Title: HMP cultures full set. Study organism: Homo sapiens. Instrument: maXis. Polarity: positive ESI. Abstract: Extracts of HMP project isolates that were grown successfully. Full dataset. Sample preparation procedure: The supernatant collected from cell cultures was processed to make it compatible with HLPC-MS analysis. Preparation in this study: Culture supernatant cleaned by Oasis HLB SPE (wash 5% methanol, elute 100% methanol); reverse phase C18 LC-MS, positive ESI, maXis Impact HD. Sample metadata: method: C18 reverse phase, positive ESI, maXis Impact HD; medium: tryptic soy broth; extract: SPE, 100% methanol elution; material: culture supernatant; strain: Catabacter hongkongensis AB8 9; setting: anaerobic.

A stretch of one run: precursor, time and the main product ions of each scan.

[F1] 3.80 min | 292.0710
81.037 3, 84.924 2, 109.060 3, 120.031 73, 120.099 2, 121.033 6, 127.060 10, 130.994 2, 131.029 3, 137.038 3, 139.014 4, 146.020 3, 147.047 2, 148.989 3, 149.997 3, 151.022 3, 152.960 3, 166.018 100, 167.021 15, 185.028 2, 191.011 5, 194.826 3, 202.958 4, 206.016 3, 206.045 3, 206.922 3, 214.981 3, 225.978 3, 233.059 3, 234.975 3, 243.974 3, 246.086 8, 249.071 2, 269.021 5, 283.973 3, 287.011 4

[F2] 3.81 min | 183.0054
86.939 12, 99.926 8, 104.029 7, 104.990 90, 105.983 10, 107.898 6, 116.041 4, 123.033 5, 127.076 4, 128.877 6, 128.931 6, 129.988 4, 134.004 9, 135.036 6, 136.059 5, 138.072 6, 139.040 4, 141.899 18, 155.055 12, 156.013 3, 159.900 5, 160.994 10, 164.002 10, 165.085 6, 168.986 8, 183.005 100

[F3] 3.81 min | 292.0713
93.019 3, 98.933 3, 103.011 4, 109.051 3, 115.916 4, 120.031 100, 120.144 1, 121.033 8, 122.036 2, 127.060 8, 130.993 2, 131.036 2, 137.014 4, 146.950 2, 149.000 6, 161.958 3, 164.888 3, 166.018 96, 166.090 2, 166.962 2, 166.981 3, 167.020 18, 168.913 4, 181.080 2, 184.029 2, 198.004 5, 198.913 2, 205.903 3, 210.042 3, 211.042 3, 233.029 2, 246.096 2, 248.996 2, 276.013 2

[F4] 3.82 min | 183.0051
75.980 6, 83.026 7, 90.912 10, 97.058 6, 101.908 8, 104.989 74, 114.984 7, 123.067 5, 127.980 9, 128.874 5, 128.931 5, 136.019 6, 141.006 5, 141.902 5, 143.899 6, 146.015 8, 153.040 13, 154.010 6, 154.049 5, 155.054 11, 156.073 5, 158.849 4, 159.985 7, 160.921 6, 164.004 5, 164.919 8, 164.936 5, 164.994 5, 165.031 3, 167.064 6, 169.943 9, 171.039 9, 175.957 5, 183.005 100

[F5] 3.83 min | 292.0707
107.027 14, 115.006 8, 119.015 14, 120.031 98, 121.036 13, 130.992 8, 144.022 4, 148.950 11, 157.060 6, 166.019 100, 167.020 14, 180.009 9, 180.981 7, 211.865 18, 214.935 10, 217.919 8, 234.994 6, 248.026 4

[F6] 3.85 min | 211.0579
83.050 2, 86.062 10, 87.062 3, 98.019 9, 114.042 1, 138.071 9, 139.074 2, 143.937 2, 151.016 2, 153.005 1, 153.985 1, 154.011 7, 154.032 2, 155.018 3, 156.074 2, 164.011 1, 164.874 2, 165.068 2, 166.052 2, 167.086 3, 183.073 7, 184.081 2, 211.059 100

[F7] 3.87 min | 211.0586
84.919 3, 86.061 11, 98.019 7, 99.027 2, 109.030 2, 109.058 3, 122.025 2, 127.032 2, 128.020 2, 133.046 1, 138.071 7, 140.088 2, 151.025 2, 152.050 1, 153.003 2, 154.016 4, 155.026 2, 155.097 3, 156.095 3, 165.077 2, 168.032 1, 182.059 2, 183.064 1, 183.077 2, 183.095 3, 185.022 2, 185.089 2, 194.018 1, 194.036 3, 195.014 1, 199.013 3, 200.925 2, 211.059 100

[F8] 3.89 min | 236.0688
85.000 6, 99.943 3, 106.019 5, 114.043 4, 120.032 6, 120.851 4, 121.039 100, 122.044 21, 123.041 5, 132.022 6, 134.045 12, 135.041 7, 137.872 5, 140.941 5, 146.035 14, 147.041 3, 148.050 24, 161.013 7, 166.012 5, 190.082 98, 191.086 42, 194.915 6, 208.057 3, 211.073 5, 211.899 7, 236.068 55

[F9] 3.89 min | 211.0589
86.061 24, 87.064 3, 98.020 12, 109.032 2, 114.046 5, 125.060 2, 127.041 4, 138.073 12, 149.001 3, 153.001 3, 153.022 2, 153.071 2, 154.009 12, 164.085 3, 167.039 2, 167.079 3, 168.025 3, 183.020 2, 183.074 20, 187.954 3, 195.015 3, 211.059 100

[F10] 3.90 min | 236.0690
82.022 5, 106.024 12, 109.059 4, 110.026 5, 121.040 40, 122.042 13, 132.018 5, 133.020 4, 134.042 19, 147.045 6, 148.052 29, 149.056 5, 158.928 3, 164.001 4, 164.910 4, 166.019 4, 166.037 5, 168.979 4, 171.045 4, 190.081 100, 191.085 15, 196.031 5, 202.956 4, 229.901 10, 236.072 93

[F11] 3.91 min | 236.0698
99.947 4, 106.023 3, 110.023 4, 114.990 3, 120.031 3, 121.037 23, 122.043 4, 134.042 13, 138.017 3, 148.051 9, 148.092 4, 149.045 2, 161.049 3, 162.060 4, 170.848 3, 176.039 3, 176.981 2, 177.016 3, 179.033 4, 190.083 100, 191.043 3, 191.085 17, 192.090 5, 196.018 4, 206.023 4, 220.084 3, 224.992 4, 236.069 43

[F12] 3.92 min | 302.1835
88.040 12, 111.072 5, 113.013 3, 114.014 3, 129.999 5, 140.086 4, 150.006 3, 150.941 2, 158.926 6, 173.037 3, 175.054 3, 185.011 3, 193.912 4, 205.806 4, 212.979 4, 240.169 4, 263.020 5, 275.094 2, 282.943 3, 284.185 8, 300.151 3, 302.185 100

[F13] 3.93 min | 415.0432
80.034 1, 83.026 1, 91.019 3, 92.021 1, 98.999 1, 104.018 3, 107.043 8, 111.008 2, 115.007 2, 117.020 2, 118.947 1, 119.037 100, 120.041 15, 129.004 3, 130.006 1, 131.007 1, 133.011 2, 135.025 17, 136.028 3, 145.009 1, 147.004 1, 157.047 1, 173.004 1, 183.034 2, 195.994 1, 215.086 1, 295.079 1, 344.987 1, 367.042 1, 415.038 3

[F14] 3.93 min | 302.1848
82.019 10, 83.021 12, 88.041 14, 98.020 6, 106.035 17, 113.013 9, 114.032 19, 119.034 6, 142.983 8, 151.020 10, 158.996 11, 167.969 13, 178.024 6, 237.736 10, 248.082 5, 256.970 7, 272.904 7, 277.043 8, 284.184 7, 302.187 100

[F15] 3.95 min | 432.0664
81.002 3, 83.016 2, 84.965 2, 84.990 3, 91.014 3, 99.005 2, 105.026 4, 107.043 7, 111.000 3, 115.008 2, 117.028 2, 119.037 100, 120.042 9, 129.002 8, 133.012 8, 133.048 2, 135.027 35, 136.029 3, 142.943 3, 147.004 5, 152.971 3, 158.026 2, 161.031 2, 165.970 4, 209.021 2, 213.025 3, 232.985 8, 236.991 2, 261.106 2, 271.999 2, 276.979 2, 281.025 6, 294.992 2, 299.990 21, 415.044 14, 416.051 4

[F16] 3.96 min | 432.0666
84.995 2, 87.009 2, 91.018 2, 98.021 2, 107.041 13, 108.042 2, 110.026 2, 110.999 4, 119.037 100, 120.043 7, 124.938 3, 129.002 7, 130.005 2, 130.027 2, 135.027 40, 136.033 4, 147.003 8, 147.023 2, 152.964 3, 181.032 3, 182.084 2, 184.928 2, 197.048 2, 231.037 2, 232.985 4, 244.015 2, 261.111 2, 263.035 4, 264.032 3, 281.029 12, 299.956 2, 299.990 9, 366.999 4, 415.045 8, 416.042 3, 430.114 2

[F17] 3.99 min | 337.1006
84.045 9, 84.927 9, 110.027 24, 166.982 8, 181.007 18, 182.012 8, 184.038 11, 197.042 11, 211.062 17, 212.050 9, 234.944 10, 235.997 12, 237.037 12, 244.034 12, 244.072 9, 248.997 23, 251.024 8, 263.909 16, 274.913 11, 292.062 7, 295.082 12, 296.954 7, 297.330 5, 305.029 12, 306.959 13, 309.731 17, 316.940 9, 328.853 18, 330.902 6, 330.985 30, 331.992 6, 337.100 100

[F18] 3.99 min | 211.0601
84.902 1, 84.925 2, 86.062 10, 97.026 4, 98.020 3, 104.919 3, 107.041 1, 108.977 2, 114.051 1, 127.034 2, 128.938 2, 139.996 2, 146.944 1, 152.997 1, 153.982 1, 154.011 11, 155.019 2, 166.050 2, 166.996 2, 167.059 1, 180.050 2, 183.079 5, 184.081 2, 187.050 2, 211.061 100

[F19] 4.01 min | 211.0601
86.062 12, 87.065 1, 90.911 2, 98.020 6, 99.053 2, 113.018 3, 114.044 5, 124.014 3, 125.938 3, 128.900 2, 129.922 2, 138.070 2, 139.972 3, 154.015 8, 155.019 2, 155.092 2, 158.938 2, 164.017 2, 169.014 3, 183.050 2, 183.076 11, 188.053 3, 209.048 2, 211.060 100

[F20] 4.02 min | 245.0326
98.021 34, 98.935 16, 106.025 8, 107.042 11, 111.953 5, 120.033 50, 121.037 9, 124.039 13, 125.030 11, 126.030 13, 133.990 13, 148.019 8, 153.005 9, 154.015 10, 155.977 5, 159.046 7, 172.061 10, 181.023 8, 181.043 9, 200.059 9, 202.037 13, 208.043 10, 211.061 15, 226.079 8, 245.033 100

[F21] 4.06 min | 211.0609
81.994 2, 83.898 1, 86.062 14, 95.047 2, 98.021 10, 110.931 2, 111.002 2, 113.916 1, 117.841 1, 126.078 2, 127.035 2, 129.924 2, 138.042 1, 138.075 3, 138.981 1, 152.959 2, 153.006 1, 154.012 9, 155.028 2, 155.088 1, 163.004 2, 183.077 4, 184.083 2, 185.000 2, 190.922 1, 200.013 2, 211.060 100

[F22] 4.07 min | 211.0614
86.064 15, 86.117 1, 87.066 2, 93.007 2, 98.024 3, 109.048 2, 114.050 3, 138.068 1, 145.935 1, 153.975 1, 154.015 2, 155.097 5, 162.069 1, 165.079 1, 166.053 2, 167.048 1, 167.088 1, 167.976 2, 169.945 2, 171.002 1, 183.079 9, 185.091 1, 188.974 1, 194.047 2, 211.063 100

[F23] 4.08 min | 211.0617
86.062 20, 98.022 14, 114.046 2, 115.014 4, 125.020 1, 138.073 4, 152.887 3, 154.013 7, 155.014 2, 155.091 4, 164.884 2, 166.060 2, 168.027 2, 169.032 3, 183.077 8, 184.077 1, 185.092 2, 194.039 2, 195.060 2, 202.863 1, 208.797 3, 211.060 100

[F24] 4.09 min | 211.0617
86.063 17, 87.067 1, 98.021 9, 111.989 1, 114.045 7, 114.996 1, 137.940 1, 138.078 1, 154.013 3, 155.020 1, 155.092 2, 157.042 1, 169.031 1, 178.999 1, 183.079 5, 184.079 3, 185.095 1, 190.987 1, 197.959 1, 211.062 100

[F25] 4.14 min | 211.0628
86.064 12, 98.022 11, 99.025 2, 114.038 4, 115.041 3, 124.032 2, 126.030 1, 130.944 1, 135.965 2, 137.017 1, 138.075 4, 154.012 5, 155.007 3, 159.004 2, 166.945 1, 169.011 1, 171.930 1, 178.004 2, 178.919 2, 183.067 2, 187.953 1, 194.044 2, 201.047 3, 209.217 1, 211.065 100

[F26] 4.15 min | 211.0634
84.928 2, 86.063 11, 98.023 4, 114.046 7, 127.034 2, 138.047 1, 138.075 4, 143.941 2, 149.069 1, 150.013 2, 153.105 1, 154.015 4, 155.090 2, 157.031 1, 168.073 1, 174.939 1, 175.078 1, 183.049 2, 183.079 7, 184.085 2, 194.041 2, 195.038 2, 211.064 100

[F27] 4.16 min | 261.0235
98.021 26, 99.951 12, 107.007 8, 115.016 9, 136.024 45, 138.052 13, 145.028 8, 148.936 9, 155.021 8, 162.042 12, 172.037 7, 189.002 10, 192.921 10, 197.962 10, 203.012 9, 213.060 14, 215.987 7, 218.072 10, 219.027 19, 221.035 17, 238.928 10, 242.055 11, 242.891 10, 244.998 8, 249.035 9, 261.024 100

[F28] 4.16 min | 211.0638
86.063 17, 89.928 2, 98.022 9, 107.008 2, 112.992 1, 114.044 6, 136.059 3, 138.074 8, 139.000 2, 139.078 2, 144.024 3, 151.043 2, 154.013 7, 154.033 2, 155.022 1, 155.081 2, 165.992 3, 167.002 3, 178.002 4, 183.079 11, 194.041 1, 195.006 3, 206.007 1, 207.983 2, 209.041 2, 211.064 100

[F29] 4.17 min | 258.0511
85.893 2, 97.056 2, 103.041 2, 107.005 3, 115.010 3, 116.015 5, 117.024 3, 120.036 2, 138.958 2, 143.019 11, 144.025 15, 145.029 2, 152.062 2, 154.007 2, 156.020 13, 157.021 3, 157.037 3, 158.029 2, 169.026 4, 170.034 11, 171.909 2, 178.992 2, 197.043 2, 200.939 2, 202.014 7, 204.887 4, 211.925 3, 212.060 11, 213.068 7, 216.845 2, 222.900 2, 228.837 2, 230.853 3, 234.956 2, 238.933 2, 258.051 100

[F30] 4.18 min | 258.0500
82.032 6, 98.018 6, 98.057 4, 100.034 6, 107.045 4, 107.930 8, 110.011 5, 112.930 7, 115.012 6, 123.072 5, 136.025 7, 141.089 6, 143.001 9, 143.019 41, 144.028 13, 154.011 7, 155.005 11, 156.021 37, 156.991 7, 157.025 5, 161.008 7, 168.020 9, 170.028 9, 202.022 7, 212.064 27, 213.072 10, 213.093 6, 214.015 6, 217.069 5, 228.020 7, 231.072 6, 233.046 8, 234.028 6, 234.051 7, 254.929 6, 258.053 100

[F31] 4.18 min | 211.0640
86.063 16, 98.024 5, 108.955 2, 114.044 12, 115.046 4, 126.078 1, 144.032 2, 150.068 2, 151.034 2, 152.994 2, 153.044 3, 154.015 8, 164.946 2, 168.984 2, 169.011 3, 171.046 2, 177.098 2, 183.059 2, 183.082 2, 184.957 2, 187.005 3, 194.875 1, 197.047 2, 202.943 2, 211.063 100

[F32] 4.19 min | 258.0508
81.001 4, 86.062 6, 119.033 4, 124.990 6, 136.870 5, 137.041 5, 143.020 22, 144.025 10, 154.009 6, 156.023 10, 170.034 20, 170.928 6, 171.008 5, 181.033 6, 183.964 9, 194.037 8, 194.983 7, 197.050 10, 199.055 10, 211.062 8, 212.002 6, 212.062 23, 213.064 8, 214.936 9, 225.049 8, 236.001 8, 246.888 6, 248.992 6, 252.861 10, 258.051 100

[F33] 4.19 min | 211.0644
86.063 14, 87.070 3, 98.021 8, 99.026 2, 99.055 3, 100.046 3, 110.996 2, 113.028 3, 114.049 2, 138.071 7, 140.091 2, 143.019 2, 143.981 2, 144.025 1, 154.017 6, 155.095 3, 156.078 2, 165.081 3, 175.079 2, 180.897 3, 183.081 8, 188.970 2, 192.004 2, 211.064 100

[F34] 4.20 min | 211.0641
80.916 1, 85.989 1, 86.065 14, 88.918 1, 96.041 1, 97.028 1, 98.024 10, 110.038 1, 114.048 2, 125.939 1, 126.080 1, 130.924 1, 138.075 4, 150.070 1, 154.022 2, 155.078 1, 161.943 1, 164.044 1, 171.057 1, 172.882 1, 183.080 3, 184.080 1, 185.092 1, 187.006 1, 193.005 1, 209.050 1, 211.064 100

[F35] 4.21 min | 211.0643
83.050 1, 85.069 2, 86.064 13, 87.066 1, 98.021 9, 110.019 2, 114.051 2, 135.043 2, 138.077 2, 141.051 1, 154.017 5, 155.011 2, 155.097 4, 156.016 1, 166.069 1, 183.057 2, 183.079 5, 185.009 1, 195.003 2, 196.976 1, 211.064 100

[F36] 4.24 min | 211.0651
84.929 3, 86.063 18, 88.937 2, 98.024 11, 100.038 2, 103.979 4, 112.947 3, 114.049 6, 127.047 3, 137.021 2, 138.074 9, 139.081 3, 140.935 2, 153.000 3, 153.984 1, 154.015 9, 155.025 3, 155.095 3, 168.038 3, 182.931 3, 183.094 2, 194.008 1, 203.839 2, 209.053 3, 211.065 100

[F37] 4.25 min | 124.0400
84.929 10, 87.992 13, 100.899 8, 108.987 10, 121.973 10, 124.039 100

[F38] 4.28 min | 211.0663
86.065 23, 95.030 2, 98.021 4, 99.027 1, 110.022 2, 127.041 3, 138.046 2, 138.076 2, 153.003 3, 154.014 7, 168.073 2, 177.098 2, 183.081 5, 184.077 1, 184.986 3, 190.977 2, 211.066 100

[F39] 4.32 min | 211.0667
86.065 25, 90.860 3, 97.025 2, 98.024 5, 98.068 2, 100.036 2, 113.974 3, 123.006 4, 123.071 2, 124.071 1, 128.023 4, 132.936 3, 138.066 2, 139.082 5, 153.012 2, 154.018 4, 157.047 4, 168.013 2, 183.083 3, 184.085 3, 188.033 2, 194.002 3, 195.050 2, 211.067 100

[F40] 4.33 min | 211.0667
84.050 2, 86.029 1, 86.063 17, 98.025 7, 98.912 2, 99.005 2, 113.980 2, 114.048 2, 125.936 2, 138.085 4, 139.076 1, 139.983 1, 140.084 2, 150.949 2, 150.980 2, 153.019 3, 154.016 12, 155.033 3, 155.097 5, 178.009 1, 180.005 1, 183.067 5, 183.110 2, 184.047 2, 196.047 2, 198.827 2, 211.068 100
